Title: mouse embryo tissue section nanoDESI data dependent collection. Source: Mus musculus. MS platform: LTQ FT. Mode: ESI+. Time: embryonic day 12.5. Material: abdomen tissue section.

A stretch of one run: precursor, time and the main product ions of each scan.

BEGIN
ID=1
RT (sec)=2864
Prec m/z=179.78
peak_mz;int
56.9980;74
99.9905;63
100.9987;658
105.1361;124
107.1252;86
119.0007;184
120.0467;203
121.0379;140
123.0647;72
133.0449;244
135.0414;388
136.0783;92
137.1288;282
138.0612;105
147.0515;260
148.1307;58
150.1369;59
151.1567;161
152.0525;140
160.9790;999
162.0519;486
163.0654;231
END

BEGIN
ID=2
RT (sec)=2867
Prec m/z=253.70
peak_mz;int
123.0627;170
125.1391;85
136.9245;108
141.0792;101
153.1905;70
165.1915;134
167.0834;259
179.1067;293
181.1573;148
185.0025;141
191.1646;75
193.1119;458
195.2142;502
207.0956;424
209.0461;999
210.2168;74
211.2258;183
221.0671;433
224.9934;137
235.0573;733
236.0533;223
237.1301;91
END

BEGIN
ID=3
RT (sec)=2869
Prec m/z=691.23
peak_mz;int
433.3739;174
435.3960;382
447.2591;222
463.4096;528
503.3018;230
545.4473;199
549.0602;250
559.2379;253
571.5847;310
580.6227;177
601.6373;246
631.5442;463
632.4995;218
649.6179;334
657.4787;271
658.4246;306
659.5141;468
670.0942;193
671.8922;343
672.7461;475
673.3902;632
689.6456;999
END

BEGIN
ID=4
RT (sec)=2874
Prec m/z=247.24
peak_mz;int
133.9619;92
134.9901;499
161.0658;124
163.0844;116
171.0494;113
175.0381;209
178.2114;92
179.1440;159
187.0598;282
189.1821;153
200.9974;478
202.0847;256
202.9944;282
204.1293;201
210.9282;157
212.0925;96
214.2044;263
215.1103;999
216.2328;204
219.1268;211
229.1425;956
230.0583;504
END

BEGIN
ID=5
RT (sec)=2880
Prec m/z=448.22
peak_mz;int
203.1176;258
288.2219;241
289.0538;430
305.2232;999
306.1873;229
307.1012;213
310.8223;345
333.1370;245
337.2344;967
379.0690;603
380.1413;224
387.2314;445
389.2655;959
391.2498;284
401.0588;925
402.0907;299
403.2014;420
415.2549;549
417.3210;448
429.2298;703
430.1626;512
431.2757;389
END

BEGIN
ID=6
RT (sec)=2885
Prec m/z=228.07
peak_mz;int
125.1055;31
139.8716;33
140.9959;255
142.1385;32
159.0882;261
168.8999;32
181.0287;59
182.9946;999
183.9699;78
195.1598;117
209.1092;53
END

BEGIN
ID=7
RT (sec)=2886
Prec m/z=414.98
peak_mz;int
171.0346;104
172.0667;47
189.0183;120
190.1493;32
301.1401;517
302.1503;999
303.2970;152
397.2671;31
END

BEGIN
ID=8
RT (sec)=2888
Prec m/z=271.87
peak_mz;int
104.1092;64
111.0013;125
125.0014;39
134.9626;999
151.1325;36
159.1378;54
166.9807;39
181.0422;84
185.1336;41
197.1339;39
199.1218;48
203.0193;664
209.1612;35
211.1845;54
213.0221;105
214.0152;59
225.0646;331
227.1423;138
239.1947;156
243.2146;56
253.1542;220
254.0844;60
END

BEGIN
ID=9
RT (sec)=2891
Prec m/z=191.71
peak_mz;int
63.0082;135
104.9321;110
109.0368;62
115.0835;91
119.0824;112
122.9657;204
130.1200;85
131.0284;80
133.0907;74
134.1360;32
135.0899;168
145.0600;340
145.9424;45
147.0261;77
149.0685;144
150.1817;59
159.1443;227
163.1300;127
173.0366;841
173.9904;999
175.0679;225
176.1929;39
END

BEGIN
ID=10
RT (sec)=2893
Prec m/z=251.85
peak_mz;int
141.0849;39
191.0437;69
193.0947;234
205.0739;62
207.0573;999
219.2145;60
233.2159;135
END

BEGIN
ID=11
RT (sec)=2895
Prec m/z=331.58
peak_mz;int
174.9246;95
191.0391;214
201.1198;111
203.0427;257
205.2003;186
217.1742;108
219.1313;212
241.1684;213
245.1182;92
259.1518;106
262.9446;597
271.2177;252
273.1506;508
284.2065;122
285.2208;351
286.1095;119
287.1035;335
295.1161;132
299.1109;434
312.2487;280
313.1498;999
314.2725;132
END

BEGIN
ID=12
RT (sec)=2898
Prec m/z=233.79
peak_mz;int
96.9302;310
98.9329;106
131.0826;61
157.0713;105
161.1676;80
163.0332;294
165.0120;674
166.9697;211
171.0273;122
173.0371;159
175.1620;383
186.9032;632
188.0905;107
189.0539;332
191.0706;79
200.9731;276
203.1490;511
204.9711;181
205.8121;66
215.0179;999
216.0481;315
217.1096;92
END

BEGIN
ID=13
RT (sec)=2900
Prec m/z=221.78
peak_mz;int
90.9287;484
101.0464;235
121.1326;102
149.1789;314
153.0555;172
155.1019;195
158.8723;126
161.1949;131
162.1245;136
163.0692;543
164.0620;175
165.0126;342
175.0758;386
177.1584;711
178.0840;999
188.8610;214
190.0516;141
191.1568;117
193.2296;156
203.0179;656
204.1192;651
205.0417;348
END

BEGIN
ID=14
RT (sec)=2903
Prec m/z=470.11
peak_mz;int
171.0996;83
189.0998;82
313.3243;73
315.1472;77
329.2145;999
330.2149;169
333.0672;68
337.3790;84
355.2073;84
400.9980;301
402.1741;140
409.2235;66
411.2258;71
423.1017;169
424.0380;110
425.1947;157
437.2080;313
438.1772;119
439.2772;81
451.1372;227
452.2974;211
453.3800;101
END

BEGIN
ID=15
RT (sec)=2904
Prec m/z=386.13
peak_mz;int
203.0455;157
255.1590;67
271.2024;75
273.0947;181
287.1122;668
288.1530;88
295.3008;78
299.1727;108
311.2549;69
317.0013;445
324.3394;999
325.3494;72
327.2233;97
339.0462;359
340.0681;76
341.0820;247
345.3448;88
347.1766;65
353.2614;253
355.3286;128
367.1869;407
368.2863;116
END

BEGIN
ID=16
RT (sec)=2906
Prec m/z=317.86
peak_mz;int
167.0083;999
168.1409;52
187.0500;71
197.1345;78
203.1504;95
205.1783;72
239.2317;90
245.2386;56
249.0403;115
254.7900;123
256.2654;452
257.1778;66
259.1722;68
261.0712;61
271.0174;412
271.9498;60
273.1108;96
274.2550;123
285.2991;49
288.8885;63
299.1995;127
300.3015;140
END

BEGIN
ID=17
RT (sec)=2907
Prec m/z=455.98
peak_mz;int
239.1087;368
266.9481;111
283.2042;116
313.1479;214
315.2447;561
329.2199;431
330.2161;111
367.1406;130
387.1884;532
389.0613;116
395.2201;139
397.0683;182
409.1105;506
410.1584;246
411.0534;223
423.3690;999
424.4193;270
425.2012;261
437.1221;397
438.2115;210
439.3681;215
440.2775;437
END

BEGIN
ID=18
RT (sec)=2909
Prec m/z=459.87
peak_mz;int
234.9256;532
323.1322;259
345.1525;70
347.0783;999
348.2053;81
364.3741;92
371.3016;94
390.9909;228
392.0326;83
399.0833;167
400.0545;66
401.1989;211
413.0429;349
414.2033;66
415.2180;243
417.2948;137
423.0836;149
427.2936;323
428.4176;137
429.4836;110
441.1302;374
442.2088;153
END

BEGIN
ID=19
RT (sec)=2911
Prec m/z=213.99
peak_mz;int
82.9883;37
120.1239;43
124.8948;55
127.0274;130
129.1427;39
137.1573;61
138.9298;170
153.1461;528
155.0701;41
163.0941;64
164.8524;33
167.1098;97
169.0255;344
181.1106;999
182.0397;58
183.1099;96
185.0879;50
195.0197;632
195.9854;82
END

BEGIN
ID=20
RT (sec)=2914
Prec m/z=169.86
peak_mz;int
69.0386;56
75.0063;60
81.0482;77
90.9717;42
93.9698;88
95.1018;375
96.1348;43
109.0808;101
109.9959;127
111.0270;70
123.0449;85
125.1240;237
126.0705;35
127.0778;33
137.0191;332
138.0271;247
142.1773;50
150.9980;415
151.9898;999
153.0506;36
155.0931;40
END

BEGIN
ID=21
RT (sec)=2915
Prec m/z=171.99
peak_mz;int
67.0286;40
71.0796;36
81.0422;42
84.9884;45
89.0914;40
95.0394;32
102.9075;66
110.0845;986
111.1376;563
112.1057;56
123.1191;39
124.1507;42
125.1485;147
126.9749;57
129.0021;37
130.1523;61
139.1268;488
139.9620;51
143.0488;75
152.9969;999
153.8824;470
155.0629;96
END

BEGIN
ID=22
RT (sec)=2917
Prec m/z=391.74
peak_mz;int
148.9378;999
150.0903;89
167.0918;304
249.2605;92
260.7822;179
271.2949;52
277.2407;101
278.9173;393
301.1517;96
305.1935;84
306.1328;55
319.2393;57
323.0638;214
331.2624;181
333.2780;363
345.0431;352
347.2675;110
359.3811;234
361.3721;66
363.3236;57
373.0967;432
374.0795;297
END

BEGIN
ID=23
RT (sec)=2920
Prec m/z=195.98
peak_mz;int
69.0676;82
80.9741;199
89.0764;138
97.1164;116
120.9746;405
133.0693;94
134.0512;440
135.0270;607
137.0574;164
139.0988;360
148.9657;535
151.0173;197
151.9471;110
153.0266;86
163.0122;999
164.0025;171
165.1110;100
167.0387;175
168.1779;71
177.0722;591
178.0529;685
179.1400;216
END

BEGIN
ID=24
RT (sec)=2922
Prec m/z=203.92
peak_mz;int
62.9971;35
85.0429;30
112.0614;131
129.0984;999
130.1206;81
135.0696;737
146.9633;57
157.0167;153
159.0770;545
160.0601;47
171.0343;77
172.1700;32
175.0939;531
176.1799;57
185.0280;89
186.0959;68
187.0512;35
END

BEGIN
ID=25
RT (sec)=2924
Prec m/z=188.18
peak_mz;int
69.0676;87
95.9435;55
110.9635;313
120.1506;57
124.1550;136
125.0153;150
127.0656;128
130.9553;282
132.0553;62
141.0889;171
141.8683;232
143.0690;159
144.0388;95
145.1170;197
155.0410;999
156.1335;279
156.8878;184
159.1035;179
169.1047;183
170.0421;189
171.1862;647
172.1919;57
END

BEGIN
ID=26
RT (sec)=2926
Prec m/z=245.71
peak_mz;int
110.9728;183
125.0730;147
127.0886;151
129.1100;202
133.0052;147
141.0799;428
157.1090;179
170.9922;455
177.0814;970
184.1929;168
185.1310;271
187.1310;295
199.0970;290
200.0315;393
201.0795;440
202.1042;167
213.1125;764
214.1152;235
217.1880;284
227.0583;999
228.2438;841
229.0677;238
END

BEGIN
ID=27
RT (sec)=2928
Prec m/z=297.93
peak_mz;int
165.1182;66
178.9794;89
181.0816;114
186.2018;105
193.1005;104
195.2174;56
209.1637;57
211.1435;829
225.1407;356
237.1266;95
239.1828;89
241.1363;71
251.1659;132
253.0563;561
255.2028;77
257.1172;73
261.0500;67
265.2501;332
271.1630;999
279.2465;296
280.2353;92
281.2247;79
END

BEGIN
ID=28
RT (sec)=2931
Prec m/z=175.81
peak_mz;int
60.0575;201
63.0171;52
107.8942;159
112.0794;49
115.1218;30
116.1151;218
117.0882;35
119.1373;34
128.9691;322
130.9973;856
132.0648;82
133.0958;85
142.9507;59
147.0676;999
147.9921;71
157.1063;519
158.1222;441
159.0321;122
END

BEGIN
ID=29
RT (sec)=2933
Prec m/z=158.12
peak_mz;int
72.0188;105
89.1015;914
90.9980;999
102.0746;33
111.0828;58
125.0561;467
126.1320;49
129.0193;42
139.0260;159
139.9922;64
140.9791;201
END

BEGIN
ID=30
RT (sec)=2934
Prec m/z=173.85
peak_mz;int
68.9685;70
71.0827;49
81.0718;101
82.9936;346
85.0257;167
95.0858;113
97.0348;112
105.0902;359
109.1490;57
112.9349;489
114.0500;164
127.0880;241
128.1220;60
131.1182;824
139.1248;101
141.0018;123
143.0087;999
145.0372;50
147.0524;748
154.9847;829
156.1755;554
156.9862;229
END

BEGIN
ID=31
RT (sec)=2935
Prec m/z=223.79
peak_mz;int
97.0839;40
102.8995;41
126.9774;54
137.0125;55
149.1710;45
155.0479;370
156.0872;61
161.9612;55
163.1493;168
164.1291;43
165.1385;91
177.0499;813
178.0314;46
179.1134;693
180.1617;66
191.1836;999
192.1332;67
205.0817;88
206.0361;357
207.1356;58
END

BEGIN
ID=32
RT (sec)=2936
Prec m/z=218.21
peak_mz;int
82.9219;284
91.0071;184
118.9177;60
129.0770;74
133.0591;76
141.0479;142
145.1001;305
147.1016;147
150.9676;71
157.1606;50
158.1583;71
159.0939;112
161.1538;97
171.0337;78
172.9213;999
175.0774;93
187.1370;99
188.9590;94
191.0105;131
199.0843;147
200.1870;360
201.1315;524
END

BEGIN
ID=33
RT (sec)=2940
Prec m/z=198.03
peak_mz;int
83.0102;137
111.1444;127
113.0992;54
123.1165;286
125.0720;487
129.9678;113
130.9667;238
137.0779;196
138.0633;73
138.9964;319
151.0052;108
152.1945;79
153.0645;167
154.0226;155
155.1038;73
156.1730;56
165.0099;999
166.0967;184
169.0613;66
179.0716;600
180.0406;265
181.1167;89
END

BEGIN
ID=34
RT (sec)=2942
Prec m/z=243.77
peak_mz;int
82.9887;59
107.0100;129
107.9845;84
145.0483;242
152.9751;72
155.0979;80
159.1754;59
170.9984;55
174.9700;999
176.0373;184
181.1264;60
182.7931;123
197.0858;285
199.0268;268
200.0470;60
207.1282;75
211.0972;316
212.1268;100
215.0903;57
225.0241;422
226.1714;276
227.2045;74
END

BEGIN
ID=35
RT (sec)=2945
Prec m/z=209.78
peak_mz;int
80.9765;50
83.0191;40
93.0415;129
111.0357;243
123.1370;104
126.1191;47
134.9846;72
137.1032;49
146.1480;82
149.0998;338
151.0070;323
163.1027;391
164.9514;169
166.0999;68
167.0899;78
173.1639;40
177.1526;961
179.1580;51
181.0181;62
191.0778;999
192.0362;186
193.1350;66
END

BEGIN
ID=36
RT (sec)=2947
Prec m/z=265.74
peak_mz;int
135.0763;503
137.0065;96
150.0233;88
153.1360;112
161.0546;101
167.1704;682
177.1582;120
179.0522;185
181.1028;97
190.1219;148
191.1284;141
193.1321;129
205.0823;269
207.1496;958
209.1638;104
219.0323;785
221.1040;554
223.1823;107
229.2507;156
233.1097;576
247.0470;999
248.2286;304
END

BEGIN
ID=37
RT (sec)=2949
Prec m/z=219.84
peak_mz;int
82.9684;192
90.9881;299
132.9916;178
141.0197;101
145.0594;251
147.0137;171
149.1470;71
150.9682;133
159.1218;148
161.1660;94
163.1847;123
173.0111;999
174.0790;161
175.0151;143
176.1313;105
177.1511;126
187.2086;77
188.1740;95
191.1100;172
200.9775;685
202.0549;215
203.1106;294
END

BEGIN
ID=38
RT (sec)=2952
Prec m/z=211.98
peak_mz;int
81.0797;76
111.1020;81
114.0495;103
123.0572;416
125.1288;306
127.1234;88
136.0012;55
149.1227;91
151.1048;185
153.0520;102
165.0117;291
166.0026;67
167.1105;999
168.1577;106
177.1518;110
179.0672;572
180.0570;73
181.0716;58
183.0537;165
193.1038;539
194.0987;277
195.1471;103
END

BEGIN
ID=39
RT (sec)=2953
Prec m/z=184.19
peak_mz;int
60.0445;66
68.9922;115
85.9916;344
97.0759;53
105.0023;74
109.0904;60
111.0817;63
115.1102;79
123.0594;118
124.0451;78
124.9654;999
137.0531;97
139.0604;111
141.0607;56
142.1036;169
151.1129;246
152.1943;80
153.0371;68
157.1176;97
165.0395;753
166.0119;336
167.1799;111
END

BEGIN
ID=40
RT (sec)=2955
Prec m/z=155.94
peak_mz;int
81.0432;48
83.0055;32
85.0549;56
93.0681;71
95.0714;248
97.1279;92
110.0897;999
111.0921;86
112.0702;103
113.1149;36
114.0698;51
123.1149;738
124.0419;98
124.9836;31
127.0187;91
137.0125;549
138.0286;541
139.1166;44
END

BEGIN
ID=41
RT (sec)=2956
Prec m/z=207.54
peak_mz;int
63.0505;78
80.9024;35
90.9538;45
109.0612;32
120.8813;40
131.1270;59
135.0688;38
146.9618;121
148.1350;48
148.9532;81
150.0877;58
161.1053;61
162.9673;999
163.9984;90
165.0572;54
175.1082;459
176.0876;96
189.1052;318
190.2311;183
191.1420;38
END

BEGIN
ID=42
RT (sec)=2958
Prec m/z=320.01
peak_mz;int
191.2050;35
203.1388;55
205.1605;40
207.0364;97
231.1482;41
235.1540;31
251.1630;113
259.3060;44
261.1294;209
262.2230;39
273.1614;100
275.1406;117
287.2140;999
288.2025;80
301.1183;318
302.0020;62
END

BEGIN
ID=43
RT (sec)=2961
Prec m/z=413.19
peak_mz;int
171.0187;65
189.0201;104
301.2021;999
302.1785;141
END

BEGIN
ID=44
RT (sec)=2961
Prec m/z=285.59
peak_mz;int
137.0177;146
148.8675;337
165.0317;136
173.0208;162
181.1482;141
195.1702;260
199.0181;495
201.0888;126
213.1208;232
217.0805;719
221.1505;112
223.0726;181
225.1620;214
227.0522;226
229.1383;211
239.1309;793
241.1475;618
243.1967;342
249.0239;149
253.2258;439
267.1695;804
268.3296;999
END

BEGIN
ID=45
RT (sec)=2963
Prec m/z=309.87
peak_mz;int
111.0568;139
165.0755;267
179.0523;109
195.0792;97
207.2066;78
221.1301;461
223.0741;135
235.1133;105
237.1819;87
238.2369;66
240.9675;235
249.2268;271
251.2474;518
262.9834;358
265.1532;358
266.1601;66
277.2002;999
278.1690;130
281.3087;87
282.1567;147
291.1696;897
292.1568;193
END

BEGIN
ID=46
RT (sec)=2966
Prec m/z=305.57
peak_mz;int
135.0670;159
142.9098;105
165.0471;78
175.0553;202
179.0527;76
191.0706;99
212.2097;254
221.2021;132
233.2650;132
237.0228;349
242.7854;80
245.1063;242
247.2251;215
249.2288;140
259.0540;177
260.9713;393
262.1179;77
269.1650;91
273.1368;446
276.9549;138
287.1353;999
288.2351;92
END

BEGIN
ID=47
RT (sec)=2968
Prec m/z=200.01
peak_mz;int
62.9118;155
69.0826;40
108.0660;171
113.0397;45
130.9460;259
133.0032;149
137.1049;44
138.0566;41
139.0833;49
141.1726;52
152.9259;231
153.9709;41
154.9216;225
159.0121;47
163.0880;41
167.0496;999
168.1407;95
169.1345;58
171.0807;45
181.0571;323
182.1465;103
183.2088;76
END

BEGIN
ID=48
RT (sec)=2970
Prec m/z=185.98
peak_mz;int
69.0616;33
93.1053;32
99.0997;39
109.0704;46
111.0448;123
125.0296;115
125.9879;47
126.9907;40
135.0964;42
138.9850;63
140.1218;38
141.0932;135
143.0517;37
149.0930;32
153.0597;999
154.1659;100
157.0753;223
157.9454;33
167.0435;531
168.0263;363
169.1350;190
END

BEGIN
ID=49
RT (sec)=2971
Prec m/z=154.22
peak_mz;int
69.0205;791
71.0359;115
81.0610;58
84.9016;68
93.0872;160
95.1272;485
97.0335;106
107.0245;160
107.9685;82
109.0543;350
111.1128;301
112.1085;107
120.9330;116
122.0889;385
123.0446;487
125.1133;175
126.0979;105
127.1227;318
135.0678;499
136.0833;999
137.0540;703
140.1149;112
END

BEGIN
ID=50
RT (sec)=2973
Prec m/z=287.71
peak_mz;int
142.9799;224
150.9476;322
155.0641;90
173.1813;108
175.1021;337
197.1135;823
201.2448;90
215.2364;186
219.0352;585
221.0311;88
225.1029;82
227.2552;285
228.1172;82
229.2140;178
241.0281;525
242.0706;84
243.1462;285
255.1082;250
257.2798;154
259.1733;128
269.1938;999
270.3165;200
END

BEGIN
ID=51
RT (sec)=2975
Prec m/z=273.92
peak_mz;int
91.0137;202
102.0559;113
106.1332;150
110.9853;108
123.0557;113
125.0781;106
154.9399;109
159.0080;162
204.9989;999
206.0567;151
212.1816;183
213.0761;169
215.1826;238
227.0400;372
228.1150;152
229.0574;252
241.1871;476
242.1577;107
242.9609;162
255.1147;578
256.2207;846
257.2110;183
END

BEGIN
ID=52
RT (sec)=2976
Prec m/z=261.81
peak_mz;int
110.8673;81
134.8978;576
137.1233;45
149.1100;138
173.0850;65
176.9572;48
189.0641;113
193.1820;118
196.9956;61
200.1500;170
201.1155;204
203.1421;999
215.1661;218
217.1088;230
219.1341;78
225.0089;67
229.0169;336
231.0974;94
233.2211;87
243.1167;728
244.1348;222
245.0507;92
END

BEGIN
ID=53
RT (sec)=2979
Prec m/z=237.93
peak_mz;int
123.0741;290
133.0871;242
136.0142;198
149.0789;113
151.1098;120
155.1414;137
169.1011;161
169.9051;213
177.0394;564
178.1156;141
178.9585;374
181.1033;119
191.1409;216
192.1807;122
192.9804;380
194.0733;123
205.2060;525
206.1443;110
207.1642;289
219.0962;745
220.2406;430
221.1753;999
END

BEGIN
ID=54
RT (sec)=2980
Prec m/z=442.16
peak_mz;int
171.0300;83
311.0947;66
315.1670;999
316.2386;274
329.2414;84
373.0906;215
375.1449;81
381.1776;83
382.2348;76
383.2142;127
385.2017;86
395.1791;122
396.0987;95
397.2094;111
399.2316;902
409.2142;92
410.3185;87
411.3958;77
413.1754;269
423.3230;202
424.2809;88
425.3773;135
END

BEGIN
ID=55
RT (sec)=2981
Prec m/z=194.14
peak_mz;int
69.0751;126
121.0729;224
125.0137;91
132.9893;346
134.1479;361
135.0556;999
137.1096;205
139.1122;321
147.0139;138
149.1178;633
151.0844;441
153.1696;90
161.0713;207
162.0431;166
163.0340;654
165.0856;160
167.1250;221
175.1657;523
176.1514;534
177.1505;730
178.1163;239
184.9038;90
END

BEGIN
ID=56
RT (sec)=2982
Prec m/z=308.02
peak_mz;int
125.1355;122
179.1052;164
181.1158;94
193.0754;167
195.1348;116
219.1775;94
233.1081;161
235.1543;91
239.0243;299
245.2307;137
247.1797;305
249.1597;650
250.1197;124
260.9904;353
262.1334;100
263.1367;268
264.0839;154
265.0377;95
275.1599;756
276.2630;141
289.1397;999
290.2243;305
END

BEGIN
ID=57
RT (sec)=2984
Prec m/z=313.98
peak_mz;int
175.0086;92
180.9310;181
187.1858;130
195.1637;102
201.1975;200
209.1432;121
223.1115;103
227.0719;857
241.1682;158
245.0532;291
253.2830;151
255.2533;164
267.1301;248
269.1664;999
270.0809;93
271.2302;657
272.1359;87
277.1203;109
281.1311;360
282.0746;90
295.1136;481
296.1495;204
END

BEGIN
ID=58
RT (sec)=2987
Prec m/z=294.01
peak_mz;int
123.0061;96
149.0337;141
163.0501;174
179.1273;95
181.0951;155
194.9570;157
205.1118;168
219.1121;94
221.1530;151
224.9362;236
231.1158;104
233.0136;400
235.1616;726
237.2495;102
245.2357;110
247.0175;386
249.0591;178
261.1132;467
263.0377;111
275.1625;999
276.1740;349
277.2836;140
END

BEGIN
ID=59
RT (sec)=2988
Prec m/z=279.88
peak_mz;int
148.9802;264
205.0075;999
211.1601;35
219.1916;35
221.0889;189
232.9752;119
235.1261;57
247.0863;56
261.0828;120
END

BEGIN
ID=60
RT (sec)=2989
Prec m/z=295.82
peak_mz;int
123.0589;197
137.0655;153
153.0303;237
159.1109;175
165.1045;172
179.1691;110
181.1759;435
190.9908;106
193.1216;107
197.1949;105
207.1472;195
209.0683;138
227.0230;999
235.1609;305
237.0103;657
249.0324;343
251.2125;384
259.1870;120
263.1569;467
264.3120;133
277.0817;966
278.0635;131
END
